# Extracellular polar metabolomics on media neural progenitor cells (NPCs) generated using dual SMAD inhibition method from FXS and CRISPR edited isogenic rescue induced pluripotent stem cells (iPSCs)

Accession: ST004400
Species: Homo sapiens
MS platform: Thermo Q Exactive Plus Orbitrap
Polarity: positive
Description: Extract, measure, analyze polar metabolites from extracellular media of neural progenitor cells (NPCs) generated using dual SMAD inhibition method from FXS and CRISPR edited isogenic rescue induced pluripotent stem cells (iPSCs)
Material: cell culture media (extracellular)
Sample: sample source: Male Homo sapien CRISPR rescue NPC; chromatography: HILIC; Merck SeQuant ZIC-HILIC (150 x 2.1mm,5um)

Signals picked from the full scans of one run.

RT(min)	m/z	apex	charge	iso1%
11.99	203.006	3.3e4	-	-
12.02	123.060	4.4e4	-	-
12.04	186.076	3.9e4	-	-
12.04	192.098	3.1e4	-	-
12.07	97.029	4.9e4	-	-
12.07	117.066	4.6e4	-	-
12.07	176.070	3.1e4	-	-
12.11	313.175	3.6e4	-	-
12.11	156.065	3.2e4	-	-
12.14	375.937	9.3e4	-	-
12.14	452.880	7.3e4	-	-
12.14	148.108	4.3e4	-	-
12.14	83.015	3.5e4	-	-
12.16	311.944	9.1e4	-	-
12.16	300.977	4.0e4	-	-
12.16	90.080	3.9e4	-	-
12.16	248.077	3.8e4	-	-
12.16	83.086	3.7e4	-	-
12.19	150.077	1.5e5	-	-
12.19	105.106	7.5e4	-	-
12.19	132.089	5.1e4	-	-
12.19	237.196	3.7e4	-	-
12.21	126.103	4.3e5	-	-
12.21	71.069	4.0e4	-	-
12.23	123.060	5.2e4	-	-
12.23	163.144	4.3e4	-	-
12.23	147.068	4.0e4	-	-
12.23	122.060	3.8e4	-	-
12.26	128.107	4.5e4	-	-
12.26	204.123	4.0e4	-	-
12.26	180.113	3.8e4	-	-
12.26	257.967	3.6e4	-	-
12.26	150.102	3.6e4	-	-
12.26	133.133	3.3e4	-	-
12.26	110.073	3.1e4	-	-
12.28	91.054	1.0e5	-	-
12.28	212.105	5.1e4	-	-
12.28	135.092	4.1e4	-	-
12.28	164.082	3.1e4	-	-
12.33	74.099	5.8e4	-	-
12.33	165.070	3.9e4	-	-
12.35	115.123	5.6e5	1	8
12.35	294.202	1.7e5	-	-
12.35	388.341	5.7e4	-	-
12.35	184.097	4.5e4	-	-
12.38	146.165	4.5e5	-	-
12.38	131.085	3.3e5	-	-
12.38	118.082	9.1e4	-	-
12.38	89.060	4.9e4	-	-
12.38	126.066	3.8e4	-	-
12.40	209.074	1.8e5	-	-
12.40	225.052	5.4e4	-	-
12.40	147.055	5.2e4	-	-
12.40	172.133	4.7e4	-	-
12.40	148.060	4.5e4	-	-
12.40	231.069	4.2e4	-	-
12.40	178.035	3.9e4	-	-
12.43	129.139	1.3e5	-	-
12.43	208.165	5.8e4	-	-
12.43	164.128	3.9e4	-	-
12.45	226.086	2.0e5	-	-
12.45	209.149	1.6e5	-	-
12.45	192.106	1.2e5	-	-
12.45	212.105	1.0e5	-	-
12.45	317.185	6.7e4	-	-
12.45	101.060	6.2e4	-	-
12.45	326.228	4.8e4	-	-
12.45	148.144	4.7e4	-	-
12.47	268.186	5.6e5	-	-
12.47	234.077	4.9e5	1	10
12.47	250.051	2.8e5	-	-
12.47	238.176	1.3e5	-	-
12.47	140.070	9.8e4	-	-
12.47	358.218	9.6e4	-	-
12.47	231.181	9.3e4	-	-
12.47	147.105	8.8e4	-	-
12.47	105.106	7.8e4	-	-
12.47	176.139	6.6e4	-	-
12.47	195.134	5.6e4	-	-
12.47	228.119	5.2e4	-	-
12.47	215.094	4.9e4	-	-
12.47	192.170	3.6e4	-	-
12.50	191.077	4.5e5	-	-
12.50	280.186	4.4e5	1	14
12.50	315.187	4.2e5	-	-
12.50	363.046	2.2e5	-	-
12.50	251.135	1.7e5	-	-
12.50	101.108	1.4e5	-	-
12.50	331.165	1.3e5	-	-
12.50	413.164	1.1e5	-	-
12.50	255.155	9.2e4	-	-
12.50	481.016	8.1e4	-	-
12.50	156.149	7.5e4	-	-
12.50	477.270	6.5e4	-	-
12.50	225.090	4.3e4	-	-
12.50	269.211	4.0e4	-	-
12.50	178.118	3.9e4	-	-
12.50	192.098	3.4e4	-	-
12.52	358.200	5.3e5	1	16
12.52	210.108	3.6e5	-	-
12.52	169.094	3.3e5	-	-
12.52	337.169	2.4e5	1	25
12.52	112.076	2.1e5	-	-
12.52	316.190	1.9e5	-	-
12.52	82.066	1.4e5	-	-
12.52	91.055	1.1e5	-	-
12.52	250.176	1.0e5	-	-
12.52	212.105	9.6e4	-	-
12.52	217.166	8.7e4	-	-
12.52	164.070	7.2e4	-	-
12.52	353.146	7.0e4	-	-
12.52	203.223	6.8e4	-	-
12.52	328.207	6.3e4	-	-
12.52	435.145	5.3e4	-	-
12.52	150.091	5.1e4	-	-
12.52	105.115	4.6e4	-	-
12.52	215.157	4.2e4	-	-
12.52	112.040	4.2e4	-	-
12.55	264.191	2.0e5	-	-
12.55	282.202	1.6e5	-	-
12.55	118.082	8.9e4	-	-
12.55	293.218	8.2e4	-	-
12.55	359.164	7.3e4	-	-
12.55	269.190	6.5e4	-	-
12.55	94.045	6.4e4	-	-
12.55	304.186	5.2e4	-	-
12.55	182.023	5.2e4	-	-
12.55	202.155	5.1e4	-	-
12.55	213.171	5.0e4	-	-
12.55	365.239	4.7e4	-	-
12.57	137.071	3.7e5	-	-
12.57	312.212	2.4e5	-	-
12.57	147.107	2.2e5	-	-
12.57	148.110	2.1e5	-	-
12.57	298.197	1.9e5	-	-
12.57	105.122	1.5e5	-	-
12.57	130.081	1.4e5	-	-
12.57	183.080	1.2e5	-	-
12.57	173.128	1.0e5	-	-
12.57	103.123	7.3e4	-	-
12.57	505.256	5.2e4	-	-
12.57	179.081	3.6e4	-	-
12.60	149.117	1.1e5	-	-
12.60	267.112	7.9e4	-	-
12.60	188.139	7.4e4	-	-
12.60	225.144	7.2e4	-	-
12.60	225.123	6.7e4	-	-
12.60	268.089	6.4e4	-	-
12.60	123.051	5.8e4	-	-
12.60	417.376	5.7e4	-	-
12.60	100.051	5.1e4	-	-
12.62	292.186	2.0e5	-	-
12.62	150.077	1.5e5	-	-
12.62	285.069	6.8e4	-	-
12.62	385.028	5.6e4	-	-
12.62	383.217	5.6e4	-	-
12.62	459.302	5.0e4	-	-
12.62	246.181	4.6e4	-	-
12.62	197.128	4.6e4	-	-
12.64	192.102	1.4e5	-	-
12.64	252.191	1.3e5	-	-
12.64	147.120	1.1e5	-	-
12.64	213.094	5.0e4	-	-
12.64	266.207	4.4e4	-	-
12.67	126.103	3.7e5	-	-
12.67	179.154	1.9e5	-	-
12.67	190.097	4.1e4	-	-
12.67	161.071	3.9e4	-	-
12.69	129.074	7.8e4	-	-
12.69	148.087	5.1e4	-	-
12.72	127.087	5.4e5	-	-
12.72	73.077	4.6e4	-	-
12.74	100.025	6.2e4	-	-
12.74	116.127	5.6e4	-	-
12.74	95.086	4.3e4	-	-
12.76	126.103	3.5e5	-	-
12.76	118.083	6.6e4	-	-
12.76	311.944	6.3e4	-	-
12.76	155.982	5.4e4	-	-
12.76	197.008	5.2e4	-	-
12.76	375.937	4.7e4	-	-
12.76	192.170	3.7e4	-	-
12.79	191.081	5.4e4	-	-
12.81	128.954	8.7e4	-	-
12.81	200.092	6.0e4	-	-
12.81	274.994	4.7e4	-	-
12.81	105.074	3.5e4	-	-
12.84	91.054	1.0e5	-	-
12.84	452.880	6.7e4	-	-
12.84	248.196	6.4e4	-	-
12.84	210.112	6.1e4	-	-
12.84	151.035	5.0e4	-	-
12.84	208.133	5.0e4	-	-
12.84	257.967	4.5e4	-	-
12.86	137.107	5.1e4	-	-
12.86	343.193	5.0e4	-	-
12.86	167.093	4.0e4	-	-
12.88	88.079	7.9e4	-	-
12.88	178.035	4.7e4	-	-
12.88	335.944	4.2e4	-	-
12.91	70.066	5.6e5	-	-
12.91	215.102	5.5e4	-	-
12.93	175.094	1.4e5	-	-
12.93	192.138	5.5e4	-	-
12.93	133.101	4.1e4	-	-
12.93	279.101	3.9e4	-	-
12.96	127.087	4.6e5	-	-
12.96	254.092	1.9e5	-	-
12.96	175.102	1.4e5	-	-
12.96	509.022	8.1e4	-	-
12.96	117.074	7.2e4	-	-
12.98	175.134	2.4e5	-	-
12.98	191.186	2.3e5	-	-
12.98	175.104	1.6e5	-	-
12.98	253.096	1.4e5	-	-
12.98	239.116	7.8e4	-	-
12.98	209.128	5.2e4	-	-
12.98	100.051	5.2e4	-	-
12.98	439.276	4.9e4	-	-
12.98	168.043	4.8e4	-	-
12.98	417.376	4.7e4	-	-
13.00	393.181	1.5e5	-	-
13.00	150.077	1.4e5	-	-
13.00	393.194	1.4e5	-	-
13.00	118.134	1.1e5	-	-
13.00	75.056	7.1e4	-	-
13.00	71.069	5.8e4	-	-
13.00	174.149	5.3e4	-	-
13.00	248.112	5.2e4	-	-
13.00	214.099	4.9e4	-	-
13.00	147.168	4.4e4	-	-
13.03	371.199	2.9e5	1	24
13.03	523.342	6.8e4	-	-
13.03	239.160	6.8e4	-	-
13.03	266.207	3.8e4	-	-
13.05	238.114	5.1e5	-	-
13.05	292.197	1.8e5	-	-
13.05	567.293	7.9e4	-	-
13.05	213.074	6.3e4	-	-
13.05	192.113	5.8e4	-	-
13.05	134.118	5.4e4	-	-
13.08	157.108	4.1e5	-	-
13.08	131.129	3.4e5	-	-
13.08	111.044	2.1e5	-	-
13.08	180.074	6.4e4	-	-
13.08	220.106	6.3e4	-	-
13.08	368.196	6.1e4	-	-
13.08	165.070	5.6e4	-	-
13.08	167.093	5.4e4	-	-
13.08	148.144	5.4e4	-	-
13.08	213.094	4.9e4	-	-
13.08	235.098	4.9e4	-	-
13.08	163.144	3.8e4	-	-
13.08	276.074	3.7e4	-	-
13.10	175.108	3.6e5	-	-
13.10	229.166	3.2e5	-	-
13.10	175.192	1.6e5	-	-
13.10	237.081	1.5e5	-	-
13.10	565.164	6.6e4	-	-
13.10	128.143	5.8e4	-	-
13.10	201.160	5.5e4	-	-
13.10	133.101	4.2e4	-	-
13.12	247.176	2.2e5	-	-
13.12	154.109	2.2e5	-	-
13.12	179.090	1.9e5	-	-
13.12	140.070	1.4e5	-	-
13.12	239.149	1.4e5	-	-
13.12	387.177	7.5e4	-	-
13.12	197.092	7.5e4	-	-
13.12	154.097	6.9e4	-	-
13.12	157.105	5.0e4	-	-
13.12	191.081	4.7e4	-	-
13.15	240.112	8.4e4	-	-
13.15	147.068	5.5e4	-	-
13.17	126.066	5.4e4	-	-
13.17	137.107	4.1e4	-	-
13.19	391.052	2.0e5	-	-
13.19	132.149	1.6e5	-	-
13.19	129.074	4.9e4	-	-
13.19	145.049	4.3e4	-	-
13.19	206.067	4.1e4	-	-
13.19	130.134	3.7e4	-	-
13.22	313.075	6.5e4	-	-
13.22	215.175	5.3e4	-	-
13.24	160.181	1.1e5	-	-
13.24	176.070	3.8e4	-	-
13.27	91.054	1.0e5	-	-
13.27	206.140	6.2e4	-	-
13.27	128.107	6.2e4	-	-
13.27	177.095	5.1e4	-	-
13.27	171.076	4.9e4	-	-
13.27	148.144	4.6e4	-	-
13.29	118.090	7.6e4	-	-
13.29	128.082	7.2e4	-	-
13.29	277.061	7.0e4	-	-
13.29	191.081	5.7e4	-	-
13.29	158.117	4.6e4	-	-
13.31	200.092	6.6e4	-	-
13.31	148.060	4.7e4	-	-
13.31	101.116	4.3e4	-	-
13.31	313.175	4.0e4	-	-
13.34	127.087	5.0e5	-	-
13.34	250.176	4.6e4	-	-
13.34	115.050	4.1e4	-	-
13.36	126.103	2.5e5	-	-
13.36	120.091	5.4e4	-	-
13.36	103.087	4.6e4	-	-
13.36	178.086	4.1e4	-	-
13.36	221.139	4.1e4	-	-
13.39	141.102	5.5e5	-	-
13.39	165.113	6.7e4	-	-
13.39	116.118	4.8e4	-	-
13.39	96.958	4.4e4	-	-
13.39	147.168	3.9e4	-	-
13.39	117.066	3.7e4	-	-
13.41	147.084	4.2e4	-	-
13.41	133.101	4.1e4	-	-
13.44	174.160	1.1e5	-	-
13.44	155.982	6.3e4	-	-
13.46	73.077	3.2e4	-	-
13.48	91.054	1.2e5	-	-
13.48	74.099	4.9e4	-	-
13.48	146.137	4.6e4	-	-
13.48	453.902	3.6e4	-	-
13.48	107.107	3.5e4	-	-
13.48	186.112	3.3e4	-	-
13.51	240.142	3.9e4	-	-
13.51	206.102	3.9e4	-	-
13.53	127.087	5.2e5	-	-
13.53	126.103	2.7e5	-	-
13.53	172.169	3.5e4	-	-
13.58	88.079	9.1e4	-	-
13.58	148.087	5.1e4	-	-
13.58	179.118	3.9e4	-	-
13.58	112.039	3.2e4	-	-
13.60	118.091	8.5e4	-	-
13.60	94.045	6.4e4	-	-
13.60	123.060	6.1e4	-	-
13.60	268.117	6.1e4	-	-
13.60	74.099	6.0e4	-	-
13.60	255.155	4.3e4	-	-
13.60	122.086	4.2e4	-	-
13.60	210.112	3.8e4	-	-
13.63	239.106	2.3e5	-	-
13.63	162.112	1.9e5	-	-
13.63	296.045	3.4e4	-	-
13.65	250.093	6.2e4	-	-
13.65	191.081	4.9e4	-	-
13.65	101.116	4.4e4	-	-
13.65	103.123	4.2e4	-	-
13.65	250.176	4.1e4	-	-
13.65	279.101	3.9e4	-	-
13.65	100.040	3.7e4	-	-
13.65	393.935	3.5e4	-	-
13.65	131.090	3.1e4	-	-
13.68	118.082	8.1e4	-	-
13.68	133.079	4.3e4	-	-
13.68	122.096	3.8e4	-	-
13.70	152.082	5.4e4	-	-
13.70	122.077	4.4e4	-	-
13.70	140.997	3.5e4	-	-
13.72	128.143	5.5e4	-	-
13.72	178.086	4.3e4	-	-
13.72	147.084	3.3e4	-	-
13.72	192.113	3.3e4	-	-
13.75	128.954	1.3e5	-	-
13.75	103.087	4.6e4	-	-
13.75	178.134	4.6e4	-	-
13.75	130.123	4.3e4	-	-
13.75	231.181	4.1e4	-	-
13.75	197.128	3.8e4	-	-
13.77	352.971	3.9e4	-	-
13.77	120.972	3.5e4	-	-
13.80	105.106	7.6e4	-	-
13.80	123.060	5.9e4	-	-
13.80	212.105	4.5e4	-	-
13.80	105.066	3.4e4	-	-
13.82	268.092	5.0e4	-	-
13.82	112.039	4.4e4	-	-
13.82	109.101	3.9e4	-	-
13.84	148.060	4.4e4	-	-
13.84	158.117	4.4e4	-	-
13.84	221.074	3.3e4	-	-
13.87	268.118	5.7e4	-	-
13.87	150.091	5.0e4	-	-
13.87	193.122	3.7e4	-	-
13.87	110.073	3.5e4	-	-
13.89	250.176	4.4e4	-	-
13.89	130.134	4.2e4	-	-
13.92	118.082	7.8e4	-	-
13.92	192.170	3.0e4	-	-
13.94	250.051	1.4e5	-	-
13.94	277.061	9.2e4	-	-
13.94	142.134	5.0e4	-	-
13.97	127.050	4.6e4	-	-
13.97	212.105	4.2e4	-	-
13.99	97.029	5.4e4	-	-
13.99	177.095	4.1e4	-	-
13.99	375.013	3.9e4	-	-
14.01	181.031	1.0e5	-	-
